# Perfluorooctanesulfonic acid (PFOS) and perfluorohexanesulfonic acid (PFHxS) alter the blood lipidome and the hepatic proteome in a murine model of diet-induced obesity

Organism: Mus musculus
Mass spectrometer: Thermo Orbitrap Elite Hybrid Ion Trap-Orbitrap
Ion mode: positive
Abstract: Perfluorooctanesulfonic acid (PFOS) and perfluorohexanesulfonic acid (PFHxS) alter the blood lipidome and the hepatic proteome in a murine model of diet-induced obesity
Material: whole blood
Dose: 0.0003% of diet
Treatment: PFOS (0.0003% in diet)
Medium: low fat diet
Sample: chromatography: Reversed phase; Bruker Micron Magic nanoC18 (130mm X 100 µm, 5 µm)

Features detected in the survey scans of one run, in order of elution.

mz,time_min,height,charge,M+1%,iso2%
399.039,44.64,3.2e3,-,-,-
429.513,44.64,3.1e3,-,-,-
487.075,44.64,2.8e3,-,-,-
369.351,44.71,2.0e4,1,39,-
810.598,44.71,2.0e4,1,55,11
786.598,44.71,1.8e4,1,54,-
565.565,44.71,1.8e4,1,33,-
734.567,44.71,1.8e4,1,58,-
580.104,44.71,1.4e4,1,60,-
799.180,44.71,1.3e4,1,78,44
693.115,44.71,1.3e4,1,48,-
924.268,44.71,1.3e4,-,-,-
595.135,44.71,1.3e4,1,41,-
576.158,44.71,1.2e4,-,-,-
478.000,44.71,1.2e4,-,-,-
443.104,44.71,1.1e4,-,-,-
697.057,44.71,1.1e4,1,58,45
603.156,44.71,1.0e4,-,-,-
1022.238,44.71,9.6e3,1,72,-
565.053,44.71,9.6e3,-,-,-
1334.343,44.71,9.1e3,1,115,77
850.249,44.71,8.7e3,1,69,-
1021.237,44.71,8.7e3,-,-,-
765.155,44.71,7.4e3,-,-,-
491.035,44.71,7.4e3,-,-,-
776.230,44.71,7.1e3,-,-,-
639.071,44.71,7.0e3,1,59,-
1220.343,44.71,6.4e3,1,110,-
777.230,44.71,6.4e3,-,-,-
1095.255,44.71,6.3e3,-,-,-
657.454,44.71,6.2e3,-,-,-
726.212,44.71,6.1e3,1,71,-
430.388,44.71,5.7e3,-,-,-
753.612,44.71,5.6e3,-,-,-
470.117,44.71,5.3e3,-,-,-
457.083,44.71,5.1e3,-,-,-
801.161,44.71,4.9e3,-,-,-
517.122,44.71,4.8e3,-,-,-
507.066,44.71,4.4e3,-,-,-
814.630,44.71,4.2e3,-,-,-
469.328,44.71,4.2e3,-,-,-
729.139,44.71,4.2e3,-,-,-
429.611,44.71,4.0e3,-,-,-
428.741,44.71,3.9e3,-,-,-
428.561,44.71,3.9e3,-,-,-
473.023,44.71,3.9e3,-,-,-
683.006,44.71,3.7e3,-,-,-
858.184,44.71,3.5e3,-,-,-
915.190,44.71,3.2e3,-,-,-
404.944,44.71,3.1e3,-,-,-
1150.321,44.71,2.5e3,-,-,-
428.468,44.71,2.3e3,-,-,-
429.763,44.71,2.3e3,-,-,-
677.174,44.78,6.8e3,-,-,-
647.183,44.78,4.0e3,-,-,-
367.336,44.78,4.0e3,-,-,-
428.539,44.78,4.0e3,-,-,-
544.339,44.78,3.6e3,-,-,-
478.997,44.78,3.5e3,-,-,-
428.670,44.78,3.4e3,-,-,-
806.567,44.78,3.4e3,-,-,-
754.173,44.78,3.3e3,-,-,-
428.477,44.78,3.0e3,-,-,-
367.299,44.78,2.9e3,-,-,-
429.498,44.78,2.9e3,-,-,-
405.961,44.78,2.5e3,-,-,-
429.484,44.78,2.3e3,-,-,-
469.117,44.92,1.9e4,-,-,-
428.595,44.92,2.0e3,-,-,-
455.335,44.92,1.5e3,-,-,-
428.689,45.07,2.1e3,-,-,-
381.297,45.14,1.1e4,-,-,-
481.349,45.14,6.0e3,-,-,-
807.543,45.14,5.9e3,-,-,-
429.589,45.14,4.6e3,-,-,-
873.551,45.14,4.4e3,-,-,-
437.323,45.14,3.6e3,-,-,-
428.589,45.14,3.4e3,-,-,-
368.425,45.14,2.8e3,-,-,-
443.068,45.14,2.8e3,-,-,-
587.325,45.14,2.6e3,-,-,-
429.580,45.14,2.5e3,-,-,-
429.684,45.14,2.0e3,-,-,-
355.463,45.14,2.0e3,-,-,-
778.209,45.20,5.5e3,-,-,-
628.513,45.28,6.1e3,-,-,-
429.718,45.28,2.2e3,-,-,-
355.474,45.33,1.6e3,-,-,-
701.479,45.43,7.2e3,-,-,-
429.771,45.43,2.7e3,-,-,-
429.537,45.43,2.7e3,-,-,-
375.102,45.43,2.7e3,-,-,-
389.112,45.43,2.5e3,-,-,-
428.574,45.43,2.3e3,-,-,-
562.144,45.64,1.1e4,-,-,-
719.403,45.64,5.9e3,-,-,-
753.173,45.64,4.8e3,-,-,-
519.101,45.64,3.0e3,-,-,-
473.024,45.64,2.5e3,-,-,-
850.249,45.71,2.0e4,1,71,63
633.149,45.71,2.0e4,1,51,33
799.180,45.71,1.9e4,1,61,46
1220.342,45.71,1.9e4,1,103,103
594.156,45.71,1.9e4,-,-,-
1229.295,45.71,1.8e4,-,-,-
1056.294,45.71,1.7e4,1,51,23
1334.343,45.71,1.7e4,1,87,79
576.158,45.71,1.7e4,1,37,-
1264.320,45.71,1.6e4,1,43,-
693.115,45.71,1.5e4,1,52,41
1021.236,45.71,1.4e4,1,102,-
1059.249,45.71,1.4e4,1,101,88
595.153,45.71,1.4e4,-,-,-
1072.305,45.71,1.3e4,-,-,-
1074.304,45.71,1.3e4,1,55,-
538.143,45.71,1.3e4,-,-,-
624.039,45.71,1.3e4,-,-,-
788.615,45.71,1.3e4,-,-,-
1095.256,45.71,1.2e4,-,-,-
477.999,45.71,1.2e4,-,-,-
565.054,45.71,1.2e4,-,-,-
1156.276,45.71,1.2e4,-,-,-
1300.316,45.71,1.2e4,1,95,56
677.174,45.71,1.2e4,1,59,-
639.070,45.71,1.2e4,1,46,-
461.950,45.71,1.1e4,-,-,-
694.152,45.71,1.1e4,-,-,-
1333.343,45.71,1.1e4,-,-,-
982.276,45.71,1.1e4,-,-,-
705.130,45.71,1.1e4,-,-,-
571.184,45.71,1.1e4,-,-,-
491.036,45.71,1.0e4,1,37,-
640.089,45.71,1.0e4,-,-,-
361.031,45.71,1.0e4,-,-,-
980.276,45.71,1.0e4,-,-,-
493.049,45.71,9.8e3,-,-,-
913.191,45.71,9.6e3,-,-,-
1098.257,45.71,9.2e3,-,-,-
713.090,45.71,8.8e3,-,-,-
429.438,45.71,8.1e3,-,-,-
785.164,45.71,8.1e3,-,-,-
1170.275,45.71,7.7e3,1,85,-
983.254,45.71,7.6e3,1,59,-
547.093,45.71,7.6e3,-,-,-
765.154,45.71,7.1e3,-,-,-
1295.363,45.71,6.6e3,-,-,-
573.146,45.71,6.2e3,-,-,-
721.201,45.71,5.8e3,-,-,-
771.077,45.71,5.4e3,-,-,-
915.189,45.71,5.4e3,-,-,-
559.131,45.71,5.1e3,-,-,-
400.005,45.71,5.1e3,-,-,-
626.037,45.71,5.0e3,-,-,-
763.430,45.71,5.0e3,-,-,-
1062.228,45.71,4.9e3,-,-,-
699.057,45.71,4.9e3,-,-,-
753.611,45.71,4.7e3,-,-,-
429.642,45.71,4.6e3,-,-,-
428.547,45.71,4.4e3,-,-,-
428.568,45.71,4.4e3,-,-,-
517.122,45.71,4.0e3,-,-,-
762.590,45.71,4.0e3,-,-,-
715.087,45.71,4.0e3,-,-,-
609.988,45.71,3.8e3,-,-,-
877.584,45.71,3.8e3,-,-,-
429.556,45.71,3.6e3,-,-,-
428.581,45.71,3.6e3,-,-,-
593.120,45.71,3.4e3,-,-,-
713.107,45.78,1.2e4,-,-,-
567.067,45.78,7.3e3,-,-,-
875.178,45.78,6.3e3,-,-,-
429.633,45.78,6.2e3,-,-,-
411.132,45.78,5.9e3,-,-,-
579.533,45.78,5.5e3,-,-,-
536.967,45.78,5.0e3,-,-,-
593.596,45.78,4.9e3,-,-,-
673.169,45.78,4.6e3,-,-,-
429.668,45.78,4.3e3,-,-,-
383.101,45.78,4.1e3,-,-,-
493.014,45.78,3.9e3,-,-,-
429.601,45.78,3.5e3,-,-,-
429.570,45.78,3.5e3,-,-,-
428.635,45.78,3.4e3,-,-,-
809.586,45.78,3.3e3,-,-,-
834.218,45.78,3.2e3,-,-,-
764.638,45.78,3.1e3,-,-,-
428.434,45.78,3.0e3,-,-,-
986.231,45.85,6.0e3,-,-,-
370.085,45.85,4.5e3,-,-,-
915.210,45.92,7.4e3,-,-,-
1231.295,45.92,4.1e3,-,-,-
639.627,46.05,1.3e4,1,53,-
839.173,46.05,3.8e3,-,-,-
367.299,46.05,2.9e3,-,-,-
859.203,46.12,3.4e3,-,-,-
683.006,46.12,2.5e3,-,-,-
374.102,46.19,8.0e3,-,-,-
429.624,46.19,4.9e3,-,-,-
428.474,46.19,4.9e3,-,-,-
391.284,46.19,4.2e3,-,-,-
